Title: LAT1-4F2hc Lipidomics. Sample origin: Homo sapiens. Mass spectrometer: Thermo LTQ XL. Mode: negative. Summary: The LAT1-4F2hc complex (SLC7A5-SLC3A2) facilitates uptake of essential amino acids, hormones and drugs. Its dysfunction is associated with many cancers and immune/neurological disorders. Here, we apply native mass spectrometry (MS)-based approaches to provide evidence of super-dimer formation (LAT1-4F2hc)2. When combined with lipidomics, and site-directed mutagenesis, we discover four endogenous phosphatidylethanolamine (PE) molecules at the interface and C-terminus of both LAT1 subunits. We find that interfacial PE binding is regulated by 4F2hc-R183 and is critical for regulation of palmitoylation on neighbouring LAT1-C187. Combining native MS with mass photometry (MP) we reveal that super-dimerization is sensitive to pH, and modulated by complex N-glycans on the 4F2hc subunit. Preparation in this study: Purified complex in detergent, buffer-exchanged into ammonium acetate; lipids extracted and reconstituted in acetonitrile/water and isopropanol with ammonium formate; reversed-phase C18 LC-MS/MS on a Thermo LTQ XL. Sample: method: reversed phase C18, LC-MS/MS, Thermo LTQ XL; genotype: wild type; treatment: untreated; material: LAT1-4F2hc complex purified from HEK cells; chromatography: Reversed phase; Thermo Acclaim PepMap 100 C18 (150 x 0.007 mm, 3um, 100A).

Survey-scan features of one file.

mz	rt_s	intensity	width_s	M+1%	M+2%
1044.805	1980	2.2e4	39	96	-
1535.836	2000	2.1e4	38	98	-
474.756	2000	1.2e4	739	-	-
506.622	2000	1.1e4	109	-	-
560.587	2009	2.0e4	58	-	-
876.454	2009	8.9e3	76	-	-
528.721	2009	6.7e3	77	-	-
452.702	2019	1.3e4	173	-	-
510.660	2019	1.1e4	585	-	-
1455.879	2047	4.0e4	56	-	-
1446.510	2047	2.5e4	37	-	-
1664.801	2047	2.4e4	37	110	102
1683.853	2047	2.1e4	37	-	-
744.623	2047	1.0e4	85	-	-
532.714	2047	9.0e3	75	-	-
1713.722	2056	4.8e4	37	98	84
1615.865	2056	4.4e4	37	78	-
1773.683	2056	2.8e4	47	62	-
1625.892	2056	2.7e4	37	86	-
1711.727	2056	2.6e4	66	-	-
1674.830	2056	2.6e4	56	102	71
1771.686	2056	2.5e4	37	-	-
1397.990	2056	2.1e4	37	-	-
1723.758	2056	1.9e4	37	-	-
1685.858	2056	1.6e4	37	-	-
1769.682	2056	1.3e4	76	-	-
1356.562	2056	1.2e4	47	-	-
1346.565	2066	1.1e4	85	-	-
1563.867	2075	3.8e4	38	117	-
751.563	2075	9.9e3	104	-	-
402.775	2094	7.3e3	38	-	-
1375.956	2113	5.0e4	38	82	-
1633.868	2113	4.6e4	57	95	96
701.485	2113	3.3e4	28	-	-
1739.751	2113	2.3e4	76	100	-
1703.856	2113	2.3e4	38	73	-
1643.898	2122	4.5e4	38	91	-
1799.712	2122	3.3e4	38	70	92
1693.828	2122	2.9e4	38	-	-
1712.886	2122	2.2e4	38	-	-
1653.925	2122	2.1e4	38	-	-
1745.755	2122	1.8e4	57	-	-
1382.311	2122	1.6e4	47	-	-
726.998	2132	4.1e4	29	-	-
1592.901	2132	4.0e4	37	-	-
875.449	2141	3.1e4	38	-	-
1317.468	2151	1.3e4	112	-	-
588.228	2151	1.0e4	38	-	-
1426.973	2160	4.2e4	38	-	-
1187.929	2160	9.4e3	96	-	-
1336.537	2160	9.1e3	48	-	-
1511.943	2170	3.5e4	29	-	-
1709.828	2170	2.9e4	67	-	-
1433.008	2170	2.9e4	105	-	-
1712.836	2170	2.8e4	38	-	-
1613.973	2170	1.9e4	57	-	-
1345.552	2170	1.1e4	109	-	-
1483.034	2180	4.8e4	38	-	-
1656.872	2180	1.5e4	38	-	-
1315.471	2180	1.4e4	313	-	-
1187.982	2189	1.0e4	247	-	-
1202.554	2199	4.7e4	1317	-	-
596.657	2199	1.3e4	470	-	-
442.491	2199	6.0e3	67	-	-
482.738	2208	9.6e3	120	-	-
1258.514	2218	2.8e4	1145	118	-
1484.043	2218	2.4e4	58	114	-
560.804	2218	7.2e3	185	-	-
790.423	2228	1.7e4	112	-	-
1261.509	2228	1.2e4	162	-	-
682.495	2228	8.9e3	60	-	-
564.581	2237	3.1e4	155	-	-
832.485	2237	2.8e4	174	-	-
678.500	2237	2.5e4	124	-	-
740.452	2237	1.6e4	132	-	-
972.285	2237	1.2e4	133	-	-
814.474	2237	8.1e3	45	-	-
734.462	2244	2.5e4	167	-	-
676.503	2244	2.3e4	186	-	-
834.482	2244	1.8e4	173	-	-
1269.540	2244	1.0e4	56	-	-
638.602	2244	9.1e3	52	-	-
420.786	2244	8.0e3	70	-	-
744.490	2244	7.0e3	58	-	-
616.548	2247	2.0e4	145	-	-
618.545	2250	3.5e4	173	-	-
506.623	2250	3.1e4	224	-	-
1232.565	2250	1.1e4	78	-	-
854.372	2250	8.8e3	45	-	-
587.607	2250	8.2e3	34	-	-
830.487	2254	2.7e4	228	-	-
440.676	2254	2.6e4	359	-	-
812.477	2254	1.3e4	54	-	-
640.600	2254	7.7e3	17	-	-
502.846	2254	6.9e3	48	-	-
606.736	2254	6.8e3	66	-	-
1257.511	2255	4.6e4	1236	-	-
792.420	2255	3.3e4	199	-	-
736.459	2255	3.1e4	181	-	-
454.699	2255	2.4e4	413	-	-
622.539	2255	2.0e4	193	-	-
806.442	2255	1.3e4	89	-	-
508.620	2255	1.1e4	229	-	-
929.579	2255	1.0e4	31	-	-
624.536	2255	9.8e3	77	-	-
726.644	2255	8.6e3	18	-	-
794.417	2256	4.4e4	136	-	-
448.665	2256	2.1e4	232	-	-
732.464	2256	1.5e4	69	-	-
1277.570	2256	1.3e4	51	-	-
802.449	2256	9.8e3	65	-	-
446.667	2259	5.1e4	482	-	-
800.408	2259	1.2e4	78	-	-
866.558	2259	7.8e3	20	-	-
450.661	2259	7.6e3	33	-	-
423.418	2259	6.8e3	44	-	-
828.490	2261	2.2e4	164	-	-
510.660	2262	2.0e4	444	-	-
422.783	2262	7.4e3	62	-	-
620.542	2265	2.8e4	221	-	-
512.657	2265	2.3e4	425	-	-
798.411	2265	2.2e4	156	-	-
680.497	2265	1.8e4	164	-	-
588.182	2265	1.2e4	24	-	-
540.696	2265	1.0e4	102	-	-
527.651	2265	9.2e3	95	-	-
738.456	2266	2.3e4	174	-	-
471.689	2266	9.0e3	20	-	-
626.795	2266	6.7e3	7	-	-
570.832	2266	6.3e3	17	-	-
529.647	2267	9.6e3	87	-	-
814.474	2267	9.5e3	19	-	-
536.702	2267	8.6e3	92	-	-
796.414	2269	3.8e4	178	-	-
498.635	2269	2.3e4	196	-	-
1317.469	2269	1.5e4	27	-	-
836.478	2269	1.1e4	47	-	-
754.519	2269	1.0e4	23	-	-
931.577	2269	9.9e3	21	-	-
816.472	2269	9.1e3	15	-	-
558.590	2273	4.7e4	283	-	-
469.692	2273	9.7e3	120	-	-
576.650	2273	8.1e3	16	-	-
556.593	2277	1.4e4	154	-	-
605.156	2277	1.3e4	443	-	-
764.547	2277	9.3e3	14	-	-
1261.511	2277	8.6e3	32	-	-
420.787	2277	6.7e3	16	-	-
674.507	2278	1.5e4	88	-	-
594.660	2278	9.9e3	98	-	-
514.654	2279	1.5e4	83	-	-
538.699	2279	1.2e4	177	-	-
668.690	2279	1.1e4	25	-	-
411.734	2280	1.0e4	217	-	-
826.493	2284	1.5e4	72	-	-
1269.541	2284	1.0e4	17	-	-
587.770	2284	9.2e3	38	-	-
508.663	2287	8.6e3	74	-	-
588.189	2288	1.0e4	10	-	-
566.621	2290	9.4e3	35	-	-
660.659	2290	7.1e3	19	-	-
804.445	2296	1.1e4	142	-	-
1345.557	2296	1.1e4	44	-	-
822.503	2296	1.0e4	27	-	-
566.578	2298	1.2e4	212	-	-
570.616	2301	1.9e4	473	-	-
970.288	2301	1.3e4	184	-	-
686.749	2301	1.2e4	169	-	-
744.629	2301	8.7e3	21	-	-
422.783	2301	7.3e3	19	-	-
626.577	2305	8.3e3	42	-	-
734.680	2305	7.1e3	17	-	-
1261.512	2309	9.1e3	32	-	-
764.545	2309	7.6e3	21	-	-
452.702	2310	2.4e4	425	-	-
587.944	2310	1.9e4	5	-	-
572.613	2310	1.5e4	201	-	-
588.152	2310	1.0e4	5	-	-
706.590	2310	7.7e3	13	-	-
678.719	2310	7.1e3	12	-	-
470.762	2311	2.2e4	326	-	-
732.465	2311	1.5e4	100	-	-
587.735	2311	8.0e3	5	-	-
536.702	2313	1.2e4	35	-	-
594.659	2313	1.0e4	11	-	-
726.647	2313	9.6e3	25	-	-
413.731	2314	8.1e3	103	-	-
472.760	2315	3.5e4	327	-	-
538.749	2315	1.6e4	451	-	-
406.770	2315	1.5e4	346	-	-
478.744	2315	1.2e4	463	-	-
529.647	2315	1.0e4	41	-	-
480.966	2315	7.7e3	10	-	-
460.734	2316	1.6e4	291	-	-
1316.470	2316	8.7e3	14	-	-
684.753	2316	7.3e3	14	-	-
668.689	2317	1.3e4	26	-	-
588.132	2317	1.3e4	13	-	-
570.833	2317	8.7e3	14	-	-
476.752	2317	8.3e3	35	-	-
1335.528	2319	1.1e4	52	-	-
636.606	2319	8.6e3	33	-	-
587.721	2319	8.1e3	7	-	-
587.926	2320	2.0e4	12	-	-
628.574	2320	1.4e4	113	-	-
598.655	2320	1.2e4	383	-	-
542.744	2321	1.7e4	111	-	-
618.762	2321	1.6e4	266	-	-
568.618	2322	1.6e4	212	-	-
1269.541	2322	1.1e4	67	-	-
592.671	2322	1.0e4	69	-	-
816.471	2322	8.4e3	7	-	-
746.486	2323	8.8e3	50	-	-
836.480	2323	7.1e3	14	-	-
550.775	2325	1.9e4	320	-	-
674.507	2325	1.2e4	88	-	-
800.409	2325	1.1e4	51	-	-
423.417	2325	6.4e3	46	-	-
686.533	2326	5.9e3	6	-	-
866.560	2327	9.5e3	16	-	-
494.814	2328	6.9e3	14	-	-
482.738	2329	8.4e3	28	-	-
648.631	2331	1.3e4	393	-	-
1232.567	2334	1.4e4	31	-	-
534.713	2334	7.8e3	16	-	-
473.686	2334	5.6e3	23	-	-
487.302	2337	1.4e4	81	-	-
638.602	2337	1.3e4	191	-	-
1345.555	2337	1.2e4	126	-	-
508.663	2337	9.6e3	34	-	-
822.506	2337	8.2e3	16	-	-
608.733	2341	1.9e4	200	-	-
548.778	2344	1.6e4	286	-	-
782.611	2344	9.0e3	22	-	-
530.718	2345	2.5e4	448	-	-
626.794	2345	1.5e4	34	-	-
402.776	2345	1.3e4	253	-	-
668.688	2345	1.2e4	85	-	-
806.441	2345	1.0e4	25	-	-
968.289	2345	9.7e3	27	-	-
588.676	2347	1.9e4	300	-	-
658.660	2347	1.6e4	66	-	-
636.822	2347	8.7e3	25	-	-
1335.530	2350	1.2e4	23	-	-
636.605	2351	8.9e3	102	-	-
570.832	2351	7.1e3	12	-	-
432.862	2352	1.7e4	245	-	-
596.708	2352	1.4e4	216	-	-
864.564	2352	7.7e3	8	-	-
490.820	2354	2.1e4	332	-	-
1166.585	2354	1.1e4	50	-	-
578.864	2354	1.0e4	25	-	-
746.487	2354	8.5e3	22	-	-
728.639	2354	6.2e3	20	-	-
413.731	2355	7.3e3	6	-	-
812.477	2356	9.0e3	54	-	-
616.765	2357	1.3e4	225	-	-
476.752	2357	7.9e3	8	-	-
580.644	2360	1.9e4	361	-	-
804.446	2360	1.1e4	37	-	-
704.593	2360	9.0e3	14	-	-
588.057	2361	1.2e4	21	-	-
566.578	2361	1.2e4	69	-	-
527.650	2361	8.4e3	37	-	-
529.647	2361	8.3e3	49	-	-
684.751	2361	7.2e3	33	-	-
492.817	2362	2.0e4	259	-	-
558.807	2362	1.4e4	127	-	-
1315.470	2362	1.2e4	54	-	-
586.679	2362	9.7e3	165	-	-
480.741	2363	1.3e4	230	-	-
469.692	2363	1.1e4	56	-	-
576.650	2363	7.8e3	25	-	-
540.697	2363	7.6e3	40	-	-
484.785	2364	1.4e4	283	-	-
582.641	2364	1.4e4	74	-	-
636.823	2364	9.0e3	61	-	-
876.454	2364	8.1e3	37	-	-
540.746	2366	2.4e4	324	-	-
826.493	2367	1.0e4	48	-	-
628.574	2367	9.6e3	44	-	-
507.122	2367	7.9e3	12	-	-
508.663	2370	6.9e3	23	-	-
587.851	2371	2.2e4	21	-	-
500.849	2371	1.9e4	281	-	-
494.814	2371	9.8e3	16	-	-
590.673	2372	2.0e4	330	-	-
524.683	2372	1.3e4	243	-	-
404.773	2376	2.2e4	431	-	-
754.518	2382	1.1e4	36	-	-
578.647	2385	1.7e4	222	-	-
646.635	2385	1.1e4	215	-	-
474.757	2389	2.3e4	256	-	-
600.702	2389	1.7e4	133	-	-
466.725	2389	1.2e4	441	-	-
674.723	2389	8.6e3	53	-	-
814.474	2392	1.1e4	104	-	-
696.559	2392	8.5e3	30	-	-
628.574	2396	9.3e3	17	-	-
664.695	2396	8.5e3	56	-	-
746.487	2396	8.3e3	37	-	-
430.970	2396	4.9e3	21	-	-
482.788	2397	2.5e4	421	-	-
412.804	2397	1.7e4	282	-	-
588.013	2397	1.1e4	5	-	-
640.601	2397	9.3e3	20	-	-
696.778	2397	9.1e3	35	-	-
522.686	2398	2.2e4	398	-	-
456.696	2398	1.3e4	244	-	-
1318.466	2398	8.0e3	13	-	-
422.833	2399	1.8e4	340	-	-
628.791	2399	1.1e4	132	-	-
734.680	2399	6.7e3	13	-	-
598.705	2400	2.1e4	300	-	-
528.721	2400	1.3e4	329	-	-
518.692	2400	1.1e4	412	-	-
740.453	2400	1.0e4	24	-	-
694.562	2400	7.0e3	13	-	-
602.699	2400	6.5e3	25	-	-
620.759	2400	6.1e3	13	-	-
587.792	2405	2.2e4	32	-	-
560.804	2405	1.6e4	310	-	-
587.585	2405	9.6e3	32	-	-
534.712	2406	1.0e4	45	-	-
802.447	2406	9.1e3	25	-	-
469.692	2406	8.1e3	44	-	-
592.671	2407	1.2e4	34	-	-
536.702	2407	7.8e3	13	-	-
804.445	2409	1.1e4	31	-	-
756.516	2409	8.9e3	35	-	-
476.750	2409	7.4e3	40	-	-
520.689	2410	2.3e4	392	-	-
677.545	2410	1.3e4	322	-	-
606.736	2410	1.2e4	331	-	-
610.730	2411	1.4e4	99	-	-
650.627	2411	9.8e3	8	-	-
620.759	2411	9.4e3	18	-	-
462.731	2412	3.1e4	457	-	-
1317.469	2412	9.6e3	42	-	-
852.379	2412	7.2e3	14	-	-
485.137	2412	7.1e3	17	-	-
532.715	2419	1.9e4	436	-	-
676.720	2419	1.3e4	251	-	-
480.967	2419	7.4e3	21	-	-
764.548	2420	1.0e4	38	-	-
1346.561	2420	9.6e3	22	-	-
422.783	2420	8.4e3	16	-	-
558.807	2422	1.6e4	208	-	-
587.999	2422	1.2e4	25	-	-
674.724	2422	8.5e3	43	-	-
678.717	2422	7.2e3	48	-	-
510.877	2423	1.3e4	283	-	-
1232.567	2423	1.2e4	98	-	-
508.663	2423	9.4e3	30	-	-
423.418	2423	6.1e3	29	-	-
464.728	2424	2.4e4	492	-	-
434.859	2427	1.2e4	131	-	-
740.453	2427	1.2e4	99	-	-
552.772	2427	1.1e4	256	-	-
480.791	2429	2.1e4	338	-	-
746.489	2429	8.3e3	26	-	-
570.833	2432	8.5e3	69	-	-
814.474	2435	1.0e4	41	-	-
540.696	2435	7.7e3	44	-	-
442.478	2435	4.6e3	25	-	-
666.692	2438	1.7e4	203	-	-
529.648	2438	6.5e3	31	-	-
1278.571	2447	1.0e4	28	-	-
1318.466	2447	9.6e3	20	-	-
748.483	2447	7.2e3	27	-	-
738.455	2452	1.8e4	149	-	-
502.846	2452	1.3e4	182	-	-
508.620	2453	8.9e3	40	-	-
534.712	2453	8.0e3	23	-	-
471.689	2454	9.1e3	100	-	-
640.601	2454	8.0e3	20	-	-
824.500	2454	7.6e3	12	-	-
587.945	2457	1.0e4	16	-	-
450.705	2457	1.0e4	34	-	-
628.573	2457	1.0e4	86	-	-
706.590	2457	9.8e3	34	-	-
411.734	2457	9.4e3	57	-	-
816.474	2459	7.5e3	12	-	-
804.445	2460	1.2e4	28	-	-
469.692	2460	1.0e4	79	-	-
1315.468	2460	1.0e4	85	-	-
587.528	2460	9.8e3	13	-	-
636.605	2461	1.0e4	14	-	-
826.495	2461	8.4e3	21	-	-
696.779	2462	7.3e3	10	-	-
1166.584	2465	1.1e4	6	-	-
1261.512	2465	9.1e3	39	-	-
650.627	2467	7.9e3	11	-	-
866.557	2467	7.7e3	13	-	-
1345.553	2468	1.0e4	20	-	-
570.831	2468	7.1e3	19	-	-
423.417	2468	4.7e3	31	-	-
409.105	2468	4.5e3	12	-	-
494.814	2469	5.5e3	12	-	-
414.801	2471	2.0e4	422	-	-
